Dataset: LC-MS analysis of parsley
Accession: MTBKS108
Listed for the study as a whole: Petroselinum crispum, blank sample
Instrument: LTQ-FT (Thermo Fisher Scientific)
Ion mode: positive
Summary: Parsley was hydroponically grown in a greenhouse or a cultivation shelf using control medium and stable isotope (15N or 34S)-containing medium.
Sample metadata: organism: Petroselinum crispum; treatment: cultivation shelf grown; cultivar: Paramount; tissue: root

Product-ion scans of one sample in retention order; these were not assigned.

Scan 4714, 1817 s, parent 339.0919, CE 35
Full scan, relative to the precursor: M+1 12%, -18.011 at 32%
{"mz_values": [141.1823, 158.9519, 163.0154, 176.9632, 205.0615, 251.1471, 267.2879, 270.9792, 285.0761, 293.2877, 303.0746, 317.0339, 321.2343, 330.1901], "intensity_values": [1359, 1080, 8296, 1721, 5083, 856, 1187, 906, 2030, 1622, 2588, 895, 10000, 2878]}

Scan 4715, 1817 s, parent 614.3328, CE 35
{"mz_values": [280.2637, 312.1286, 406.0231, 437.9704, 442.4389, 451.7653, 479.2806, 485.3404, 492.2648, 495.7712, 538.6658, 594.4516, 596.2607, 596.8808], "intensity_values": [10000, 2477, 4846, 2371, 3503, 4668, 3240, 2998, 2717, 3088, 3943, 4875, 4810, 2673]}

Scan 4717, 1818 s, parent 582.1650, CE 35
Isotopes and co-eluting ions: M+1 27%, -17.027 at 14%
{"mz_values": [189.0518, 207.1111, 231.0725, 249.1847, 273.1727, 323.2025, 335.0908, 353.1741, 371.0363, 389.0202, 406.4175, 407.1041, 442.1932, 450.1987], "intensity_values": [1735, 4595, 5107, 10000, 963, 997, 1689, 9546, 2104, 6475, 2600, 2952, 2495, 1375]}

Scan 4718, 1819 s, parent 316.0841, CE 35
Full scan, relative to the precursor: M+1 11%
{"mz_values": [121.9279, 151.1123, 195.0849, 298.2587], "intensity_values": [10000, 415, 3677, 889]}

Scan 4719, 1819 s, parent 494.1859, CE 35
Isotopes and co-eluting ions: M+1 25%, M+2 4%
{"mz_values": [162.8781, 204.9317, 246.9795, 265.0056, 266.1348, 300.8287, 301.8908, 306.1921, 319.3923, 320.8827, 321.9471, 338.9189, 339.8940, 477.3072], "intensity_values": [2065, 1123, 1729, 1530, 969, 3586, 1847, 989, 1011, 10000, 3323, 7397, 2465, 1335]}

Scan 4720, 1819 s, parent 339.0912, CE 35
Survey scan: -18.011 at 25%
{"mz_values": [144.9033, 158.9861, 163.0144, 176.8008, 204.9779, 210.0683, 279.2232, 285.1861, 293.0055, 298.0036, 302.9855, 312.1404, 320.9417, 322.1693], "intensity_values": [1223, 729, 5664, 710, 1583, 724, 709, 1348, 1266, 902, 3044, 634, 10000, 711]}

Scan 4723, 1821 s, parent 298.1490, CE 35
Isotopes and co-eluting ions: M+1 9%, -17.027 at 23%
{"mz_values": [136.1081, 162.9527, 280.3286, 281.0217], "intensity_values": [263, 745, 1644, 10000]}

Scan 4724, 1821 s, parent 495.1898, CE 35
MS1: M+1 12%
{"mz_values": [162.8754, 187.1031, 204.9971, 229.1216, 247.0786, 265.0507, 300.8391, 303.1089, 306.0475, 320.9256, 321.9391, 338.8910, 339.9064, 476.9683], "intensity_values": [1514, 721, 1006, 757, 920, 1508, 2472, 748, 895, 10000, 3545, 6704, 2335, 1381]}

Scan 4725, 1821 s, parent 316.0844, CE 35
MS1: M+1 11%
{"mz_values": [105.0133, 116.0958, 121.9021, 146.9420, 148.1020, 195.1143, 225.9998, 270.1016, 273.2509, 288.3378, 297.2571, 298.1996, 301.2831, 303.9673], "intensity_values": [205, 303, 10000, 351, 249, 4534, 232, 395, 341, 245, 548, 1908, 342, 307]}

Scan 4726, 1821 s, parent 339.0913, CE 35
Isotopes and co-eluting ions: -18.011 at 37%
{"mz_values": [145.1261, 159.0474, 163.0764, 200.9384, 205.0747, 251.1633, 265.2090, 275.1151, 292.0938, 293.2439, 295.1178, 303.0591, 321.3485, 329.9500], "intensity_values": [932, 1068, 5488, 862, 1716, 975, 1043, 916, 1110, 887, 1825, 3967, 10000, 901]}

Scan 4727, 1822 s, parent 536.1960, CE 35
{"mz_values": [163.0534, 195.0943, 227.1290, 280.9952, 292.2599, 325.1419, 356.2128, 373.4196, 374.2731, 423.9984, 498.4820, 500.2186, 517.7832, 518.4067], "intensity_values": [7271, 3813, 1115, 933, 1132, 1324, 6592, 1997, 3308, 1285, 2040, 3455, 2188, 10000]}

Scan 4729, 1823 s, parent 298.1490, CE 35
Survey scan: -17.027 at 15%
{"mz_values": [135.9185, 163.0129, 244.8969, 280.2791, 280.9471], "intensity_values": [204, 626, 251, 2064, 10000]}

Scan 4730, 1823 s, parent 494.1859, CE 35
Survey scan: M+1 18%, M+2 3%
{"mz_values": [144.9204, 162.9177, 176.8725, 247.1577, 265.0602, 278.9785, 300.9652, 301.9942, 320.8426, 321.9771, 338.9009, 339.8655, 476.7135, 477.4924], "intensity_values": [920, 2351, 908, 1070, 1498, 977, 2456, 1842, 10000, 4380, 7715, 2421, 991, 944]}

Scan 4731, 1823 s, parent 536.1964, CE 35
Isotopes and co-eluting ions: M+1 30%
{"mz_values": [163.0600, 195.0508, 227.0873, 292.3510, 320.9026, 356.2328, 373.0803, 374.2245, 407.3221, 457.7314, 471.9065, 500.3081, 517.4979, 518.2265], "intensity_values": [5742, 3201, 1385, 977, 752, 4612, 1663, 1050, 759, 928, 1431, 3669, 1665, 10000]}

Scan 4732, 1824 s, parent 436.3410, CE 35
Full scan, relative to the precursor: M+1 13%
{"mz_values": [149.0524, 256.1599, 272.3426, 274.0421, 289.3314, 290.3208, 307.0005, 316.2557, 373.1288, 382.0451, 391.0132, 400.2978, 418.2036, 427.0407], "intensity_values": [392, 1396, 431, 1494, 412, 251, 312, 513, 341, 261, 10000, 2469, 2515, 1268]}

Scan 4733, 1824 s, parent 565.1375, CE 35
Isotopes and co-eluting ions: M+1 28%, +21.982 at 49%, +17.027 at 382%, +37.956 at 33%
{"mz_values": [332.2366, 389.2559, 403.3584, 417.2028, 435.1748, 436.2904, 486.0797, 489.2503, 499.6897, 519.0544, 529.6562, 546.6357, 547.4257, 556.2402], "intensity_values": [4114, 6055, 3730, 3220, 2512, 3313, 2742, 4456, 3501, 4094, 7300, 10000, 2788, 3147]}

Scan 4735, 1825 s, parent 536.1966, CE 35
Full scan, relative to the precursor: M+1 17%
{"mz_values": [163.0686, 195.0647, 227.0598, 289.0947, 320.8593, 325.0477, 332.1605, 356.1127, 373.2787, 374.3374, 407.2458, 500.3490, 518.4086, 526.9350], "intensity_values": [7412, 2451, 981, 917, 871, 2844, 1096, 5449, 2612, 3608, 1836, 3176, 10000, 1243]}

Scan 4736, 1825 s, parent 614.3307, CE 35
{"mz_values": [223.1657, 277.2864, 280.1894, 395.4594, 400.3329, 407.3360, 427.3025, 438.4471, 450.9377, 451.7940, 464.2659, 542.6146, 594.3096, 596.4690], "intensity_values": [2200, 2340, 9248, 2491, 2306, 3665, 4468, 2181, 4219, 3872, 4653, 3384, 10000, 9473]}

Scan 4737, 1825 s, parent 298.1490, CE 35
{"mz_values": [162.9134, 257.0765, 274.7720, 279.8229, 280.9579], "intensity_values": [728, 457, 213, 1929, 10000]}

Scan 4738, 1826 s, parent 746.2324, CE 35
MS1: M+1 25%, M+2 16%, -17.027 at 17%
{"mz_values": [261.1252, 371.1838, 397.1724, 445.1586, 460.4982, 492.9887, 570.2274, 584.2794, 624.2414, 655.4432, 674.6675, 710.5489, 715.2141, 737.8491], "intensity_values": [10000, 9805, 5332, 8008, 4556, 4504, 4231, 6113, 4648, 4978, 4998, 5742, 3997, 5361]}

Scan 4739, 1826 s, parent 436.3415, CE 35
{"mz_values": [148.9620, 256.1313, 274.1816, 289.2241, 298.2587, 307.1577, 316.1609, 340.2037, 361.0421, 371.9521, 391.1913, 400.2001, 418.1176, 419.1922], "intensity_values": [411, 1567, 1985, 486, 357, 315, 439, 331, 472, 413, 10000, 3364, 3154, 585]}

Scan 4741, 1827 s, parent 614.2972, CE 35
{"mz_values": [280.2750, 387.3235, 437.5074, 475.8358, 484.3130, 540.6093, 551.8655, 567.2535, 568.2547, 569.3785, 584.8206, 585.5161, 596.4634, 601.3255], "intensity_values": [7979, 2356, 2358, 2379, 2930, 6079, 2040, 3733, 1918, 4062, 4087, 1830, 10000, 2971]}

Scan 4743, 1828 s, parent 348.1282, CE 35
{"mz_values": [125.0610, 169.0835, 180.0683, 217.0222, 245.9916, 302.1019, 313.1159, 329.3570, 330.0867, 330.7676, 336.0114, 339.2129], "intensity_values": [233, 10000, 1017, 286, 200, 322, 685, 579, 1786, 5508, 244, 370]}

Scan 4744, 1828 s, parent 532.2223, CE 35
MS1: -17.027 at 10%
{"mz_values": [280.9841, 298.3514, 299.1769, 317.0920, 334.9740, 386.3105, 387.3832, 425.1086, 488.3078, 496.7866, 513.3348, 514.4338, 515.2529, 522.8260], "intensity_values": [2998, 1837, 10000, 2227, 5327, 1212, 1930, 1415, 1421, 3003, 1671, 4980, 1571, 1311]}

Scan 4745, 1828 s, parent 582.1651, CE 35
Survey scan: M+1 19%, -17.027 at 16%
{"mz_values": [188.9570, 207.0044, 208.1122, 230.9764, 249.0509, 250.1671, 335.1093, 352.9903, 353.9589, 389.1080, 406.2980, 407.1029, 442.0751, 565.3307], "intensity_values": [1500, 2510, 1185, 4932, 10000, 2754, 1158, 8506, 2683, 4856, 1682, 3811, 2705, 1370]}

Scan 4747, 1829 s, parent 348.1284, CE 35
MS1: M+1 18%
{"mz_values": [136.0051, 168.9922, 180.0884, 227.0054, 313.1412, 330.1643, 330.8212, 338.1909], "intensity_values": [299, 10000, 953, 225, 515, 1015, 3828, 204]}

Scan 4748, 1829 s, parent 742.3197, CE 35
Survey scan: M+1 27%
{"mz_values": [245.2465, 310.7556, 346.3295, 370.1729, 377.4537, 388.2986, 478.3263, 502.3279, 520.3748, 592.4721, 610.3383, 634.2289, 652.3243, 724.2881], "intensity_values": [365, 225, 1292, 380, 571, 283, 7900, 1614, 3914, 474, 10000, 345, 1925, 529]}

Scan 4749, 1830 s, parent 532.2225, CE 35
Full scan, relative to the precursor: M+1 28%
{"mz_values": [244.2227, 281.0496, 299.2747, 316.9031, 334.9976, 352.4363, 353.0806, 385.2628, 387.1905, 407.0111, 424.9744, 497.0475, 513.6035, 514.4437], "intensity_values": [1451, 3313, 10000, 2140, 8604, 2717, 4177, 1179, 1144, 1309, 3372, 1553, 2316, 4563]}

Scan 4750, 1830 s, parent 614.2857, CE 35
{"mz_values": [244.1102, 280.2017, 433.3638, 467.2700, 481.0262, 496.1680, 500.3875, 552.5112, 577.6601, 582.7887, 593.4290, 594.8139, 596.1932, 605.0577], "intensity_values": [1902, 6763, 2120, 3267, 2932, 2522, 3093, 1833, 1708, 3105, 10000, 2979, 2507, 3059]}

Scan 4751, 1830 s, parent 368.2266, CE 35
{"mz_values": [135.1066, 153.0275, 162.8826, 170.9130, 188.9996, 201.0177, 235.1467, 252.1335, 296.9905, 315.3181, 323.2271, 327.2863, 332.7441, 359.2002], "intensity_values": [2998, 4121, 2107, 5537, 1565, 1483, 1654, 5195, 3049, 1464, 1412, 1952, 10000, 2959]}

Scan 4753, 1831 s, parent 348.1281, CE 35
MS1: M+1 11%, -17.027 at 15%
{"mz_values": [125.0291, 168.9882, 179.9768, 226.9689, 302.1990, 313.1920, 329.3284, 331.0756], "intensity_values": [235, 10000, 1028, 268, 292, 527, 606, 1842]}

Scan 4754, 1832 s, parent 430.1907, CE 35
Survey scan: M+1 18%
{"mz_values": [144.8922, 163.0703, 302.8261, 320.2303, 321.0250, 338.9557, 356.2338, 384.0616, 411.2459], "intensity_values": [205, 818, 462, 1110, 5820, 10000, 262, 720, 216]}

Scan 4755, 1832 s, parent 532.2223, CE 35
{"mz_values": [244.2577, 281.1829, 299.1094, 302.8951, 316.9973, 334.9833, 338.8923, 352.6694, 403.2184, 424.8488, 488.3784, 496.6545, 513.9408, 514.7392], "intensity_values": [1184, 5854, 10000, 1497, 4192, 6660, 1257, 8384, 1118, 1998, 2705, 1340, 2242, 3264]}

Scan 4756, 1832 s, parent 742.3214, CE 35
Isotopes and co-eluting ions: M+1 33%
{"mz_values": [346.2554, 370.3937, 377.2556, 478.3173, 502.2723, 520.2713, 574.3619, 610.3962, 611.4219, 633.9778, 652.2825, 712.7692, 713.4520, 724.3109], "intensity_values": [1078, 342, 439, 8662, 2162, 3254, 230, 10000, 238, 272, 2632, 336, 378, 279]}

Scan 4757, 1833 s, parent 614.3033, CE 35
{"mz_values": [429.2321, 434.2990, 438.1540, 452.1418, 467.5403, 484.9753, 489.3168, 548.0148, 570.3953, 583.1380, 593.8343, 595.9515, 596.7072, 601.3227], "intensity_values": [5718, 3162, 3052, 2544, 2900, 3242, 2871, 2849, 6553, 2671, 4746, 10000, 3789, 6069]}

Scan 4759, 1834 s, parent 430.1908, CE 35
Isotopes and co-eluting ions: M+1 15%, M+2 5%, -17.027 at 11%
{"mz_values": [162.9721, 236.9457, 302.9035, 320.3521, 320.9645, 338.8627, 356.2255, 384.1273, 411.3319], "intensity_values": [754, 497, 522, 1514, 5825, 10000, 223, 499, 276]}

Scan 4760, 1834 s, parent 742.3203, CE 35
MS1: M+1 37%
{"mz_values": [245.1718, 346.2543, 370.4062, 477.7921, 478.4099, 502.4035, 520.3990, 544.3453, 556.3291, 610.2585, 634.5652, 652.4041, 716.8762, 724.2963], "intensity_values": [248, 1226, 438, 364, 6924, 1176, 3125, 291, 374, 10000, 483, 2339, 432, 440]}

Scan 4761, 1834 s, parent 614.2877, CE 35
{"mz_values": [226.2282, 247.1288, 280.2062, 429.5129, 431.2208, 437.2666, 438.3198, 451.3308, 466.1673, 529.3251, 537.4175, 591.2083, 594.3407, 595.6807], "intensity_values": [4292, 4802, 9092, 4377, 5723, 4592, 5356, 5884, 4670, 6123, 4182, 5054, 10000, 8794]}

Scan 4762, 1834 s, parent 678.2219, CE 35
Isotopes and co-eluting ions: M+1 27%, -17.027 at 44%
{"mz_values": [344.1061, 347.1718, 445.2305, 465.7272, 489.3900, 512.4190, 530.1745, 548.0891, 611.3029, 632.9743, 659.5334, 660.4106, 669.8282, 670.6095], "intensity_values": [5742, 8320, 7920, 5259, 5776, 4419, 9434, 5078, 5068, 7676, 6592, 10000, 5742, 5015]}

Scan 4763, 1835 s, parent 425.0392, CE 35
{"mz_values": [235.1549, 245.1529, 249.1462, 263.0695, 276.9621, 307.1607, 378.1506, 381.2182, 384.3432, 388.3170, 406.3305, 407.3003, 416.3126, 417.0079], "intensity_values": [10000, 2339, 1610, 3508, 3145, 1594, 1395, 3445, 3213, 1412, 3943, 6709, 2095, 1462]}

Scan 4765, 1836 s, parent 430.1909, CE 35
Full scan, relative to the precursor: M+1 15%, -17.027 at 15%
{"mz_values": [144.9499, 162.8859, 236.9116, 302.8621, 320.8210, 339.1015, 356.1165, 384.0922, 394.7637, 412.8097], "intensity_values": [250, 1155, 729, 754, 9404, 10000, 220, 229, 256, 1080]}

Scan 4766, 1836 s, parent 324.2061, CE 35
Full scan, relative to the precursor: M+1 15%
{"mz_values": [212.0730, 268.1746], "intensity_values": [303, 10000]}

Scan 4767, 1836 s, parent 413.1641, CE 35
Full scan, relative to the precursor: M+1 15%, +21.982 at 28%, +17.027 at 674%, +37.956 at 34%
{"mz_values": [213.1170, 251.0906, 259.0912, 301.1584, 307.1905, 308.1192, 323.3902, 332.1673, 354.9242, 377.2156, 383.1555, 396.3326, 398.3118, 403.6839], "intensity_values": [2791, 4397, 4312, 4949, 1600, 1859, 3726, 1768, 1509, 2372, 1453, 3274, 1406, 10000]}

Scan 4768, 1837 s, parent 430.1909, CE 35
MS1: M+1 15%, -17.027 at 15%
{"mz_values": [162.8987, 237.0055, 302.1098, 304.0092, 321.0357, 321.9420, 338.2069, 339.0004, 340.0603, 348.9996, 385.0389, 412.6503, 413.3542, 413.9800], "intensity_values": [1031, 374, 570, 369, 5347, 3259, 1199, 9565, 5225, 324, 10000, 1647, 733, 593]}

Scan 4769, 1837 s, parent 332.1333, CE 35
{"mz_values": [153.0081, 162.0663, 163.0443, 170.0403, 180.0787, 214.9821, 219.0745, 251.1114, 260.9914, 278.9884, 286.1135, 313.3854, 314.2227, 314.9785], "intensity_values": [526, 704, 850, 2053, 7822, 632, 10000, 534, 4897, 6602, 6343, 623, 2260, 1626]}

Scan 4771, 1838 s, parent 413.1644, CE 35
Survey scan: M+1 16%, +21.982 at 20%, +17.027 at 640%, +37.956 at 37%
{"mz_values": [213.1841, 235.2133, 251.0581, 281.2842, 289.1769, 301.2466, 323.2497, 339.1094, 367.3778, 375.7370, 390.7188, 395.3575, 398.0032, 404.0974], "intensity_values": [2161, 1538, 3430, 2649, 1830, 2744, 2068, 3320, 2644, 1696, 2832, 10000, 1737, 3740]}

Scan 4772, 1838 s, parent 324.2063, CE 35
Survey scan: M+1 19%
{"mz_values": [212.0534, 268.1708], "intensity_values": [305, 10000]}

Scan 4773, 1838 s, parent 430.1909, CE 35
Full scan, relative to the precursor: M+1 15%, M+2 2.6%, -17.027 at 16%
{"mz_values": [145.0100, 162.9452, 236.8958, 302.1739, 302.9739, 320.2276, 320.9048, 322.0269, 338.8665, 339.9426, 385.0252, 412.6962], "intensity_values": [203, 509, 526, 226, 219, 676, 4563, 1235, 10000, 1444, 2417, 1245]}

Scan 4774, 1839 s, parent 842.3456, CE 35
{"mz_values": [333.3292, 455.4009, 527.0720, 533.0931, 577.4034, 597.4419, 598.3936, 619.2920, 620.6415, 692.1550, 695.1189, 713.3217, 806.3842, 824.3095], "intensity_values": [1251, 1243, 1194, 1090, 1302, 1290, 2129, 1803, 1820, 2029, 1439, 2937, 1059, 10000]}

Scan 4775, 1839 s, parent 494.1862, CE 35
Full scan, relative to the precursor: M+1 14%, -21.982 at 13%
{"mz_values": [163.0846, 187.0634, 205.0195, 229.0854, 247.1504, 265.0734, 278.9963, 300.9419, 314.2239, 320.2703, 320.9685, 338.9534, 458.1736, 476.4167], "intensity_values": [2113, 1060, 1821, 1278, 1161, 1880, 953, 2810, 1089, 2522, 10000, 7324, 1121, 2103]}

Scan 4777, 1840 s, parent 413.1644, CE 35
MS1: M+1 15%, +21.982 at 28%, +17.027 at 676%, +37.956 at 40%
{"mz_values": [203.1478, 213.2719, 251.0713, 259.1229, 301.1697, 314.2045, 331.8257, 353.3232, 367.2294, 383.1336, 395.2203, 395.8213, 400.8881, 403.8527], "intensity_values": [2170, 1290, 2196, 1249, 3840, 3071, 1781, 1780, 1538, 4458, 10000, 1658, 2256, 2881]}

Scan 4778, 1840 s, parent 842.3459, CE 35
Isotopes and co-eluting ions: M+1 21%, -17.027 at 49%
{"mz_values": [379.3165, 410.1457, 537.9465, 577.2921, 632.2504, 693.3707, 709.5350, 713.2736, 751.2189, 772.7910, 814.8540, 823.2385, 824.2227, 825.4633], "intensity_values": [735, 1412, 674, 1239, 808, 630, 631, 3301, 1500, 1207, 1691, 712, 10000, 1516]}

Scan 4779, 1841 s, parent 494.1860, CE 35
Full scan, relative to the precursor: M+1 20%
{"mz_values": [144.9599, 162.8812, 187.0425, 205.0655, 247.0182, 265.1957, 279.0027, 300.9771, 320.2556, 321.0318, 339.0773, 458.3310, 476.0202, 476.8369], "intensity_values": [1487, 3254, 1185, 1366, 2004, 1978, 1293, 3433, 2688, 10000, 6455, 1216, 2189, 1182]}

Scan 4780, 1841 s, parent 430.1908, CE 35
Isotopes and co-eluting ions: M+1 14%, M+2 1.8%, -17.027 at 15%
{"mz_values": [162.9387, 236.8819, 302.1707, 303.0669, 320.2715, 320.9176, 321.9825, 338.9041, 339.9185, 385.0619, 412.6795], "intensity_values": [549, 492, 347, 326, 1103, 4897, 1208, 10000, 1573, 1788, 1367]}

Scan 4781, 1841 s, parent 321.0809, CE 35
{"mz_values": [97.0426, 109.0476, 126.9613, 144.9595, 156.0573, 159.0682, 162.9233, 243.1949, 275.1165, 285.0776, 285.8107, 298.7751, 302.9317, 312.1751], "intensity_values": [858, 721, 3704, 7588, 681, 985, 10000, 691, 1747, 3462, 721, 888, 8203, 1564]}

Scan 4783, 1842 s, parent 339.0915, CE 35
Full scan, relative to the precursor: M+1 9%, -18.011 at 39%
{"mz_values": [140.9942, 144.9517, 158.9002, 162.9411, 176.7826, 205.1377, 215.0333, 243.0535, 260.9960, 285.0682, 303.1377, 318.9454, 320.3754, 321.1160], "intensity_values": [278, 605, 974, 3870, 429, 346, 294, 264, 327, 609, 1423, 261, 3875, 10000]}

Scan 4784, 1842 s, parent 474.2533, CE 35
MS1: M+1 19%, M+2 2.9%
{"mz_values": [135.0567, 278.1143, 296.9142, 326.3313, 327.3012, 342.2372, 345.1441, 377.2889, 428.1929, 429.1923, 430.2059, 438.4505, 456.2698, 457.3486], "intensity_values": [10000, 941, 2048, 1497, 1203, 1613, 1221, 760, 1199, 1437, 850, 939, 3003, 834]}

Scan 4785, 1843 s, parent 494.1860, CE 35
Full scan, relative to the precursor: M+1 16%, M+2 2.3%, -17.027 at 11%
{"mz_values": [144.8663, 162.8680, 187.0128, 205.1050, 246.9866, 265.0131, 301.0709, 302.8585, 320.0676, 320.8837, 338.3087, 338.9743, 476.1773, 476.9347], "intensity_values": [831, 2542, 1306, 1584, 1790, 2196, 2386, 961, 1605, 10000, 1190, 6362, 1058, 995]}

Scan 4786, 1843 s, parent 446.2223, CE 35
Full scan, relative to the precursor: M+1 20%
{"mz_values": [130.9620, 134.9597, 266.7688, 284.1716, 294.8488, 317.1832, 427.1367, 428.0578, 428.7307], "intensity_values": [201, 10000, 1588, 294, 272, 1697, 345, 515, 773]}

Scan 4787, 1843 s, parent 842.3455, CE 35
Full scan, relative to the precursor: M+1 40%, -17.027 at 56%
{"mz_values": [276.0202, 445.0095, 447.2141, 523.3859, 619.4218, 620.1657, 680.0942, 695.4816, 703.9565, 709.6292, 713.2632, 789.4955, 798.2599, 824.4193], "intensity_values": [615, 731, 1418, 795, 2786, 521, 806, 479, 496, 725, 10000, 612, 527, 8887]}

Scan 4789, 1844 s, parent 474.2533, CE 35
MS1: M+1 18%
{"mz_values": [135.0361, 178.1043, 230.8644, 260.2357, 261.1867, 295.1852, 296.7193, 326.2755, 327.1504, 342.0799, 345.1430, 455.8174, 456.4260, 465.3233], "intensity_values": [10000, 1675, 804, 785, 1525, 830, 3669, 1925, 871, 1582, 803, 1080, 1148, 895]}

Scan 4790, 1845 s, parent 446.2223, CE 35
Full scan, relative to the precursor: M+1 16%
{"mz_values": [130.1053, 135.0436, 163.0547, 267.0019, 294.9020, 296.0836, 296.7891, 316.2402, 317.1424, 428.1659, 428.8846], "intensity_values": [211, 10000, 213, 1185, 241, 1960, 3931, 275, 1249, 654, 590]}

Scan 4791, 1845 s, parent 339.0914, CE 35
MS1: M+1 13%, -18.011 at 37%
{"mz_values": [140.9070, 145.0134, 159.0395, 162.9772, 176.9732, 205.0248, 210.0451, 284.9398, 293.1082, 303.0298, 307.1088, 320.2614, 321.0356, 330.0347], "intensity_values": [411, 359, 630, 3374, 605, 887, 276, 705, 506, 1614, 308, 3137, 10000, 309]}

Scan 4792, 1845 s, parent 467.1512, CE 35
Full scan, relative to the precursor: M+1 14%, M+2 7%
{"mz_values": [320.1446, 335.1404, 351.0002, 358.7401, 362.2778, 363.1940, 377.1525, 379.0701, 407.2310, 412.3598, 429.7844, 430.4396, 436.1030, 449.2094], "intensity_values": [5708, 9541, 4558, 3613, 4192, 3545, 3086, 2910, 2795, 4875, 5835, 4377, 3193, 10000]}

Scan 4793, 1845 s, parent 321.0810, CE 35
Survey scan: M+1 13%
{"mz_values": [96.8878, 126.9594, 144.9199, 159.0842, 162.9317, 177.0226, 191.0895, 275.3079, 277.0626, 284.7433, 302.9639, 303.9933, 312.1254, 313.0680], "intensity_values": [992, 1672, 4771, 591, 10000, 1278, 727, 1781, 900, 2920, 9287, 778, 761, 784]}

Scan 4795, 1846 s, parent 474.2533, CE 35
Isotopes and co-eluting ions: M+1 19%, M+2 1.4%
{"mz_values": [134.9870, 178.1742, 261.1926, 267.1080, 295.0132, 326.2814, 327.2054, 328.2016, 342.3959, 384.1024, 429.2022, 430.1552, 455.1629, 456.1615], "intensity_values": [10000, 805, 756, 1320, 1019, 1323, 1342, 565, 1086, 560, 552, 903, 624, 1300]}

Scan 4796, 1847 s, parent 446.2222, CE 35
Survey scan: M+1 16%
{"mz_values": [135.0053, 267.0047, 317.1581, 428.4170], "intensity_values": [10000, 1137, 1219, 767]}

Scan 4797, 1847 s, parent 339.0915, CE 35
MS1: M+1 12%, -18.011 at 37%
{"mz_values": [141.1280, 144.9312, 159.0607, 163.0143, 176.9831, 205.0994, 215.2305, 248.9670, 275.2166, 284.9689, 302.8265, 320.0139, 320.9521, 330.2127], "intensity_values": [414, 271, 695, 2996, 570, 929, 475, 241, 467, 504, 910, 1012, 10000, 385]}

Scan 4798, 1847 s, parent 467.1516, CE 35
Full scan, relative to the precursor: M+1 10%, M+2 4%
{"mz_values": [245.2542, 299.1499, 303.8380, 309.3450, 320.0817, 333.1673, 334.1868, 335.2123, 363.1543, 385.0488, 412.3687, 423.2596, 448.2275, 449.2369], "intensity_values": [1919, 2065, 1973, 1937, 4739, 2156, 3853, 6406, 3662, 3503, 3708, 2107, 7275, 10000]}

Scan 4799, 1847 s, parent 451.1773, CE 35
{"mz_values": [157.1372, 274.9665, 317.2093, 319.1771, 320.2274, 321.0750, 322.0067, 338.8218, 356.2280, 361.1569, 403.3521, 432.4323, 433.3574], "intensity_values": [307, 352, 891, 10000, 963, 567, 201, 380, 294, 525, 300, 324, 398]}

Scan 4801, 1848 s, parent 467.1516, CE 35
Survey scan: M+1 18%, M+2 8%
{"mz_values": [299.0982, 304.1357, 320.2668, 335.2321, 356.2634, 363.1935, 377.3228, 385.0466, 421.2075, 422.9731, 426.1216, 430.1766, 448.3097, 449.3457], "intensity_values": [3030, 3284, 4312, 5161, 2401, 3040, 3677, 2610, 2568, 2281, 2466, 6040, 3621, 10000]}

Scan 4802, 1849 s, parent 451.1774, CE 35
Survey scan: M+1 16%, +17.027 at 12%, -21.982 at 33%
{"mz_values": [157.1309, 275.0668, 317.1982, 319.2082, 320.2538, 321.0986, 338.8994, 356.0750, 361.2019, 403.3375, 432.4082], "intensity_values": [238, 248, 615, 10000, 1295, 423, 343, 236, 547, 206, 250]}

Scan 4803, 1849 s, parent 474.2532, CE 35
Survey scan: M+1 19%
{"mz_values": [135.0682, 136.1127, 178.1397, 258.7556, 266.7113, 294.9874, 296.3162, 297.1104, 342.2380, 343.2207, 346.2997, 430.7169, 456.5323, 457.3374], "intensity_values": [10000, 1411, 2637, 845, 2581, 2812, 2942, 1887, 1663, 1242, 1368, 817, 822, 1902]}

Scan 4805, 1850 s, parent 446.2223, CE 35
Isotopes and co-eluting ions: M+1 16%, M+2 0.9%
{"mz_values": [134.9908, 135.9961, 266.7880, 295.2440, 295.8832, 296.7292, 297.7679, 301.1720, 317.0405, 318.1748, 372.3404, 428.5095, 429.1596, 429.9474], "intensity_values": [10000, 1497, 2006, 613, 627, 5479, 897, 881, 935, 5259, 751, 1541, 697, 667]}

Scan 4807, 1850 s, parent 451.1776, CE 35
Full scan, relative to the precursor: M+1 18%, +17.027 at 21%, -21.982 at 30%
{"mz_values": [157.1388, 275.0618, 317.2378, 319.2022, 320.2234, 321.0715, 361.2995, 433.2324], "intensity_values": [271, 320, 763, 10000, 928, 314, 769, 404]}

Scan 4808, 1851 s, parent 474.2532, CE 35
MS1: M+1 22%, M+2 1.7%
{"mz_values": [135.0024, 136.1200, 208.2038, 267.0657, 295.2121, 309.2677, 341.9819, 346.2370, 363.0410, 400.0713, 429.1030, 430.0211, 456.4761, 457.2743], "intensity_values": [10000, 1148, 577, 1122, 1146, 646, 1901, 704, 706, 789, 685, 670, 1475, 2119]}

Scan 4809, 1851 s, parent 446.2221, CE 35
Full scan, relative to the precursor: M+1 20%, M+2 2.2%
{"mz_values": [135.0116, 136.0527, 266.8232, 267.7371, 295.2341, 295.9019, 296.7160, 301.1165, 317.2957, 318.1931, 372.2971, 428.3952, 429.2131, 430.2926], "intensity_values": [10000, 1307, 1561, 369, 246, 983, 5132, 893, 1295, 5688, 461, 1128, 1188, 255]}

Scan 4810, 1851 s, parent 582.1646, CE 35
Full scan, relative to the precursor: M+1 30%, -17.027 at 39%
{"mz_values": [189.1415, 207.1704, 230.9503, 249.0968, 323.0613, 335.1149, 353.0390, 370.9994, 389.0983, 405.6642, 406.4117, 407.0993, 424.9682, 442.1346], "intensity_values": [1863, 4104, 5737, 6689, 720, 1826, 10000, 1118, 4175, 700, 1873, 3005, 945, 1588]}

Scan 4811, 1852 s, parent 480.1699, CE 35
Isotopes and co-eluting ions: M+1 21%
{"mz_values": [214.9976, 232.8889, 282.2036, 283.0065, 348.3882, 359.0753, 408.7935, 427.0085, 443.6607, 444.8333, 450.2097, 461.4924, 462.3159, 463.2739], "intensity_values": [581, 710, 1477, 936, 988, 473, 594, 886, 1411, 10000, 932, 2081, 2175, 831]}

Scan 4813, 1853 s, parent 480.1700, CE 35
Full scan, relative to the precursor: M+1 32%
{"mz_values": [233.2155, 268.2160, 283.1989, 301.0440, 318.0673, 346.4028, 359.1887, 395.2924, 408.9595, 426.9272, 443.7133, 450.0447, 461.7314, 462.3694], "intensity_values": [3333, 2111, 2252, 3105, 3745, 1715, 1825, 2489, 3113, 8267, 6519, 2290, 4871, 10000]}

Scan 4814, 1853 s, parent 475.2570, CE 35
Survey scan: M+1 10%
{"mz_values": [134.9772, 136.0963, 178.1171, 247.0645, 268.0724, 295.1873, 297.2352, 327.3591, 340.4014, 342.0590, 346.1868, 399.9131, 429.0686, 457.2828], "intensity_values": [10000, 1903, 1807, 1185, 1110, 1387, 1039, 1378, 1027, 1475, 2214, 1136, 1134, 2502]}

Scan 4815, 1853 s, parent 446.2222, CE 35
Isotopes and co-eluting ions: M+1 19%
{"mz_values": [135.0105, 136.0667, 266.2239, 266.9025, 267.9894, 301.1766, 317.1642, 318.2174, 341.2501, 372.4168, 428.1730, 429.0294, 429.9469], "intensity_values": [10000, 1182, 291, 1140, 344, 702, 858, 4905, 242, 369, 602, 1533, 230]}

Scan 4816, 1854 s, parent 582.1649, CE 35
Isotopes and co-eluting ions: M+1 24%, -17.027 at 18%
{"mz_values": [188.9965, 207.0393, 230.9580, 249.1077, 273.1723, 316.8769, 335.0450, 353.0146, 389.2203, 406.2418, 407.1731, 442.3248, 450.0756, 563.5499], "intensity_values": [2295, 4492, 4426, 6748, 756, 816, 2568, 10000, 2598, 2178, 2903, 1125, 1357, 2485]}

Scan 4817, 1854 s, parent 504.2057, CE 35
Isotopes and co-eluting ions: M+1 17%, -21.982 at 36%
{"mz_values": [152.0896, 170.0632, 384.3626, 450.2704, 468.3221, 485.7025, 486.3227], "intensity_values": [721, 1171, 225, 238, 1429, 369, 10000]}

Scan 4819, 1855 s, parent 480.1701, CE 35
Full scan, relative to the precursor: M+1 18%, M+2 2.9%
{"mz_values": [215.0694, 233.1318, 268.9224, 281.2915, 318.3203, 348.3532, 395.3003, 409.1208, 426.3811, 426.9927, 443.9398, 444.8242, 461.5041, 462.3409], "intensity_values": [468, 909, 292, 307, 525, 475, 479, 306, 449, 487, 2437, 10000, 920, 2003]}

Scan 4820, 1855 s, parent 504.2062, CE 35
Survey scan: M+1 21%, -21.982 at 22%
{"mz_values": [152.0667, 170.0943, 450.2898, 468.2078, 486.2937], "intensity_values": [555, 1510, 334, 1594, 10000]}

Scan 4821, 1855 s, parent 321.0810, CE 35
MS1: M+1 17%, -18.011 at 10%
{"mz_values": [127.0173, 144.9794, 162.9065, 176.8994, 219.1574, 243.1306, 260.9980, 264.9117, 275.0828, 277.2714, 284.8190, 293.0095, 303.0099, 304.0351], "intensity_values": [2355, 5298, 10000, 1600, 977, 1212, 1176, 1117, 2546, 949, 1722, 899, 9883, 1243]}

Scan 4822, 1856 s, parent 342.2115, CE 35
{"mz_values": [117.0795, 135.0447, 180.1764, 217.2107, 285.2112, 291.1620, 296.2137, 306.7924, 312.1291, 324.1636, 324.9342, 327.2976, 332.7812], "intensity_values": [393, 10000, 215, 214, 312, 277, 332, 893, 284, 2842, 205, 247, 256]}

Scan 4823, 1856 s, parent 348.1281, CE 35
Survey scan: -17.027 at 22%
{"mz_values": [125.0853, 169.0499, 180.0996, 216.9995, 219.1229, 232.1424, 302.1460, 313.1359, 330.2302, 331.0031], "intensity_values": [259, 10000, 1246, 324, 217, 228, 486, 764, 1815, 4438]}

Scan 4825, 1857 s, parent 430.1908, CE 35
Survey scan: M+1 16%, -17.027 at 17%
{"mz_values": [144.9987, 162.9712, 236.9903, 302.8810, 320.2243, 321.0195, 338.9216, 412.6976], "intensity_values": [308, 1059, 512, 544, 1427, 6250, 10000, 901]}

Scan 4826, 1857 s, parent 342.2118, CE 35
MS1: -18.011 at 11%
{"mz_values": [132.0380, 135.0212, 162.9617, 245.0874, 296.2019, 300.8409, 306.1244, 307.1300, 324.1064, 324.9461, 327.9169, 333.2654], "intensity_values": [221, 10000, 208, 476, 503, 511, 567, 896, 2576, 322, 230, 592]}
